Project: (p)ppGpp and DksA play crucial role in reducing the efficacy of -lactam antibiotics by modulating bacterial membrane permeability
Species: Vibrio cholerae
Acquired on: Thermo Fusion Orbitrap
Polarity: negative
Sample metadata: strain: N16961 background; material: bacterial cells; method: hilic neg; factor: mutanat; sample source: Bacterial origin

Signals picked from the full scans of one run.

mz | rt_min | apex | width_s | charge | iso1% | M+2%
144.9233 | 1.65 | 1.3e4 | 9 | - | - | -
210.9316 | 1.65 | 1.2e4 | 12 | - | - | -
202.9604 | 1.65 | 1.2e4 | 19 | - | - | -
168.8319 | 1.65 | 1.2e4 | 11 | - | - | -
114.8940 | 1.65 | 1.0e4 | 18 | - | - | -
170.9968 | 1.65 | 9.9e3 | 12 | - | - | -
159.8450 | 1.65 | 8.6e3 | 7 | - | - | -
181.0506 | 1.65 | 7.8e3 | 16 | - | - | -
294.1793 | 1.65 | 6.5e3 | 18 | - | - | -
173.0042 | 1.65 | 5.6e3 | 27 | - | - | -
227.1039 | 1.65 | 5.0e3 | 9 | - | - | -
112.8969 | 1.68 | 5.3e4 | 37 | - | - | -
144.8696 | 1.68 | 3.5e4 | 19 | - | - | -
146.8666 | 1.68 | 3.1e4 | 27 | - | - | -
237.8350 | 1.68 | 1.2e4 | 7 | - | - | -
148.8637 | 1.68 | 9.7e3 | 18 | - | - | -
312.1722 | 1.68 | 9.2e3 | 27 | - | - | -
132.8862 | 1.68 | 8.1e3 | 12 | - | - | -
295.0163 | 1.71 | 9.8e3 | 16 | - | - | -
183.0066 | 1.71 | 7.3e3 | 12 | - | - | -
162.0124 | 1.74 | 8.1e3 | 18 | - | - | -
159.9391 | 1.74 | 7.3e3 | 12 | - | - | -
136.8630 | 1.74 | 6.3e3 | 9 | - | - | -
407.2208 | 1.74 | 5.9e3 | 11 | - | - | -
202.0277 | 1.76 | 2.9e4 | 12 | - | - | -
111.0344 | 1.76 | 1.7e4 | 11 | - | - | -
204.0247 | 1.76 | 9.4e3 | 9 | - | - | -
112.0168 | 1.79 | 4.3e4 | 14 | - | - | -
148.9936 | 1.79 | 2.3e4 | 18 | - | - | -
842.7397 | 1.79 | 1.2e4 | 25 | - | - | -
847.6459 | 1.79 | 8.8e3 | 12 | - | - | -
951.2424 | 1.82 | 1.4e4 | 20 | - | - | -
948.2466 | 1.82 | 9.5e3 | 21 | - | - | -
308.2364 | 1.85 | 2.4e4 | 14 | - | - | -
700.9781 | 1.85 | 1.3e4 | 25 | - | - | -
846.3147 | 1.85 | 1.2e4 | 27 | - | - | -
111.0308 | 1.85 | 1.1e4 | 11 | - | - | -
227.0674 | 1.85 | 9.5e3 | 12 | - | - | -
310.2334 | 1.85 | 8.6e3 | 12 | - | - | -
410.2219 | 1.88 | 3.5e4 | 32 | - | - | -
449.1739 | 1.88 | 2.8e4 | 20 | - | - | -
843.6513 | 1.88 | 1.6e4 | 28 | - | - | -
701.6440 | 1.88 | 1.4e4 | 25 | - | - | -
412.2189 | 1.88 | 1.2e4 | 9 | - | - | -
684.6416 | 1.88 | 6.7e3 | 16 | - | - | -
483.9188 | 1.88 | 5.5e3 | 14 | - | - | -
216.9056 | 1.91 | 1.7e4 | 30 | - | - | -
782.3406 | 1.91 | 1.7e4 | 16 | - | - | -
623.9963 | 1.91 | 1.2e4 | 20 | - | - | -
781.6745 | 1.91 | 1.2e4 | 20 | - | - | -
182.0225 | 1.91 | 1.1e4 | 16 | - | - | -
703.6412 | 1.91 | 1.1e4 | 18 | - | - | -
843.7376 | 1.91 | 1.1e4 | 14 | - | - | -
834.5124 | 1.91 | 9.8e3 | 18 | - | - | -
877.7588 | 1.91 | 9.4e3 | 20 | - | - | -
943.7631 | 1.91 | 8.1e3 | 12 | - | - | -
773.6457 | 1.91 | 7.5e3 | 9 | - | - | -
945.0117 | 1.94 | 4.1e4 | 16 | 2 | 71 | -
979.3488 | 1.94 | 3.3e4 | 18 | - | - | -
835.5100 | 1.94 | 2.0e4 | 14 | - | - | -
730.6686 | 1.94 | 1.9e4 | 16 | - | - | -
552.6595 | 1.94 | 1.9e4 | 14 | - | - | -
845.6487 | 1.94 | 1.5e4 | 25 | - | - | -
692.0047 | 1.94 | 1.5e4 | 21 | - | - | -
553.9910 | 1.94 | 1.4e4 | 18 | - | - | -
837.6741 | 1.94 | 1.4e4 | 16 | - | - | -
948.7460 | 1.94 | 1.3e4 | 20 | 1 | 82 | -
803.3370 | 1.94 | 1.2e4 | 20 | - | - | -
837.7572 | 1.94 | 1.2e4 | 16 | - | - | -
820.3387 | 1.94 | 1.1e4 | 11 | - | - | -
639.6676 | 1.94 | 1.0e4 | 14 | - | - | -
836.3428 | 1.94 | 1.0e4 | 18 | - | - | -
818.3410 | 1.94 | 1.0e4 | 20 | - | - | -
931.2620 | 1.94 | 9.4e3 | 16 | 2 | 117 | -
890.0114 | 1.94 | 9.1e3 | 11 | 2 | 120 | -
821.6706 | 1.94 | 8.9e3 | 14 | - | - | -
987.6569 | 1.94 | 8.7e3 | 23 | - | - | -
786.0022 | 1.94 | 8.6e3 | 16 | - | - | -
586.6639 | 1.94 | 8.4e3 | 11 | - | - | -
693.3362 | 1.97 | 4.1e4 | 16 | 1 | 26 | -
328.4844 | 1.97 | 4.0e4 | 14 | - | - | -
407.9893 | 1.97 | 3.7e4 | 14 | - | - | -
499.6564 | 1.97 | 3.3e4 | 18 | - | - | -
515.9927 | 1.97 | 2.7e4 | 18 | - | - | -
872.6766 | 1.97 | 2.7e4 | 18 | - | - | -
659.9977 | 1.97 | 2.6e4 | 18 | - | - | -
784.3377 | 1.97 | 2.5e4 | 16 | - | - | -
480.6573 | 1.97 | 2.5e4 | 16 | - | - | -
834.0125 | 1.97 | 2.3e4 | 18 | - | - | -
496.9938 | 1.97 | 2.0e4 | 14 | - | - | -
408.9878 | 1.97 | 2.0e4 | 16 | - | - | -
481.3230 | 1.97 | 2.0e4 | 18 | - | - | -
982.6769 | 1.97 | 1.9e4 | 20 | - | - | -
661.3294 | 1.97 | 1.9e4 | 12 | - | - | -
765.3385 | 1.97 | 1.8e4 | 16 | - | - | -
588.6606 | 1.97 | 1.8e4 | 9 | - | - | -
463.6550 | 1.97 | 1.7e4 | 14 | - | - | -
800.6743 | 1.97 | 1.6e4 | 20 | - | - | -
606.9940 | 1.97 | 1.6e4 | 7 | - | - | -
382.4863 | 1.97 | 1.5e4 | 12 | - | - | -
800.0080 | 1.97 | 1.4e4 | 16 | - | - | -
642.3293 | 1.97 | 1.4e4 | 18 | - | - | -
357.9815 | 1.97 | 1.4e4 | 16 | - | - | -
927.0115 | 1.97 | 1.3e4 | 20 | - | - | -
950.2437 | 1.97 | 1.3e4 | 23 | - | - | -
977.3513 | 1.97 | 1.3e4 | 16 | - | - | -
163.9021 | 1.97 | 1.3e4 | 28 | - | - | -
444.6561 | 1.97 | 1.3e4 | 14 | - | - | -
496.3281 | 1.97 | 1.3e4 | 11 | - | - | -
501.6536 | 1.97 | 1.2e4 | 16 | - | - | -
513.9955 | 1.97 | 1.2e4 | 20 | - | - | -
875.3392 | 1.97 | 1.2e4 | 16 | - | - | -
944.7628 | 1.97 | 1.1e4 | 14 | 2 | 114 | -
729.3372 | 1.97 | 1.1e4 | 18 | - | - | -
218.9026 | 1.97 | 1.0e4 | 28 | - | - | -
764.0074 | 1.97 | 9.9e3 | 20 | - | - | -
413.9806 | 1.97 | 9.6e3 | 9 | - | - | -
945.3446 | 1.97 | 9.6e3 | 18 | - | - | -
929.7650 | 1.97 | 8.7e3 | 16 | 2 | 82 | -
988.9887 | 1.97 | 8.0e3 | 23 | - | - | -
474.4526 | 1.97 | 6.7e3 | 11 | - | - | -
497.6593 | 2.00 | 3.5e4 | 16 | - | - | -
248.9795 | 2.00 | 3.3e4 | 14 | - | - | -
658.6664 | 2.00 | 2.7e4 | 12 | - | - | -
730.0031 | 2.00 | 2.4e4 | 12 | 1 | 35 | 105
302.9813 | 2.00 | 2.2e4 | 12 | - | - | -
246.9824 | 2.00 | 2.0e4 | 14 | - | - | -
551.3284 | 2.00 | 1.9e4 | 16 | - | - | -
675.6684 | 2.00 | 1.9e4 | 18 | - | - | -
697.9957 | 2.00 | 1.8e4 | 16 | - | - | -
464.3210 | 2.00 | 1.5e4 | 16 | - | - | -
764.6727 | 2.00 | 1.4e4 | 20 | - | - | -
843.2388 | 2.00 | 1.4e4 | 27 | - | - | -
679.6628 | 2.00 | 1.4e4 | 12 | - | - | -
605.6628 | 2.00 | 1.4e4 | 16 | - | - | -
587.9950 | 2.00 | 1.4e4 | 11 | - | - | -
702.9751 | 2.00 | 1.4e4 | 25 | - | - | -
768.6668 | 2.00 | 1.4e4 | 14 | - | - | -
446.6531 | 2.00 | 1.3e4 | 18 | - | - | -
482.6545 | 2.00 | 1.3e4 | 14 | - | - | -
801.3399 | 2.00 | 1.3e4 | 21 | - | - | -
640.3330 | 2.00 | 1.2e4 | 16 | - | - | -
819.6739 | 2.00 | 1.2e4 | 20 | - | - | -
434.4911 | 2.00 | 1.2e4 | 14 | - | - | -
928.3425 | 2.00 | 1.1e4 | 18 | - | - | -
946.2585 | 2.00 | 1.0e4 | 9 | - | - | -
443.9905 | 2.00 | 1.0e4 | 9 | - | - | -
728.6706 | 2.00 | 1.0e4 | 12 | - | - | -
277.4782 | 2.00 | 9.2e3 | 9 | - | - | -
428.3197 | 2.00 | 9.0e3 | 11 | - | - | -
984.0081 | 2.00 | 8.2e3 | 21 | - | - | -
300.9842 | 2.00 | 7.9e3 | 12 | - | - | -
838.6721 | 2.03 | 5.4e4 | 16 | 3 | 108 | -
94.9903 | 2.03 | 5.2e4 | 18 | - | - | -
694.0018 | 2.03 | 5.1e4 | 16 | 1 | 17 | 109
74.9400 | 2.03 | 5.0e4 | 20 | - | - | -
329.4829 | 2.03 | 4.8e4 | 14 | - | - | -
498.3251 | 2.03 | 4.6e4 | 14 | - | - | -
838.5058 | 2.03 | 4.5e4 | 16 | 2 | 128 | -
944.0138 | 2.03 | 4.5e4 | 14 | 2 | 65 | -
409.9863 | 2.03 | 4.5e4 | 14 | 1 | 39 | 52
330.4815 | 2.03 | 4.5e4 | 12 | - | - | -
837.5071 | 2.03 | 4.4e4 | 14 | - | - | -
301.9828 | 2.03 | 4.3e4 | 16 | - | - | -
696.6646 | 2.03 | 4.1e4 | 14 | - | - | -
498.9907 | 2.03 | 3.8e4 | 16 | - | - | -
460.9925 | 2.03 | 3.7e4 | 14 | - | - | -
108.9196 | 2.03 | 3.6e4 | 16 | - | - | -
354.9860 | 2.03 | 3.6e4 | 16 | - | - | -
303.9798 | 2.03 | 3.5e4 | 16 | - | - | -
82.9717 | 2.03 | 3.4e4 | 14 | - | - | -
980.6800 | 2.03 | 3.4e4 | 18 | - | - | -
981.3459 | 2.03 | 3.4e4 | 11 | - | - | -
106.9226 | 2.03 | 3.3e4 | 18 | - | - | -
697.3302 | 2.03 | 3.3e4 | 16 | - | - | -
766.0044 | 2.03 | 3.3e4 | 14 | - | - | -
356.9830 | 2.03 | 3.2e4 | 16 | - | - | -
127.9432 | 2.03 | 3.2e4 | 18 | - | - | -
943.0142 | 2.03 | 3.1e4 | 12 | - | - | -
980.0146 | 2.03 | 3.1e4 | 20 | 1 | 39 | 89
676.3338 | 2.03 | 3.0e4 | 11 | - | - | -
659.3320 | 2.03 | 3.0e4 | 14 | - | - | -
658.0005 | 2.03 | 2.9e4 | 12 | - | - | -
500.3223 | 2.03 | 2.8e4 | 16 | - | - | -
96.9874 | 2.03 | 2.8e4 | 18 | - | - | -
692.6704 | 2.03 | 2.7e4 | 18 | - | - | -
517.9899 | 2.03 | 2.6e4 | 12 | - | - | -
489.4912 | 2.03 | 2.5e4 | 16 | - | - | -
783.6722 | 2.03 | 2.5e4 | 18 | 3 | 76 | -
516.6582 | 2.03 | 2.5e4 | 7 | 3 | 62 | -
660.6634 | 2.03 | 2.5e4 | 16 | - | - | -
783.0058 | 2.03 | 2.4e4 | 18 | 1 | 78 | -
331.4800 | 2.03 | 2.4e4 | 16 | - | - | -
676.9996 | 2.03 | 2.4e4 | 14 | - | - | -
677.6654 | 2.03 | 2.3e4 | 16 | - | - | -
767.3355 | 2.03 | 2.3e4 | 14 | - | - | -
657.3347 | 2.03 | 2.2e4 | 11 | - | - | -
461.9910 | 2.03 | 2.2e4 | 14 | - | - | -
481.9886 | 2.03 | 2.1e4 | 14 | - | - | -
978.0173 | 2.03 | 2.1e4 | 18 | - | - | -
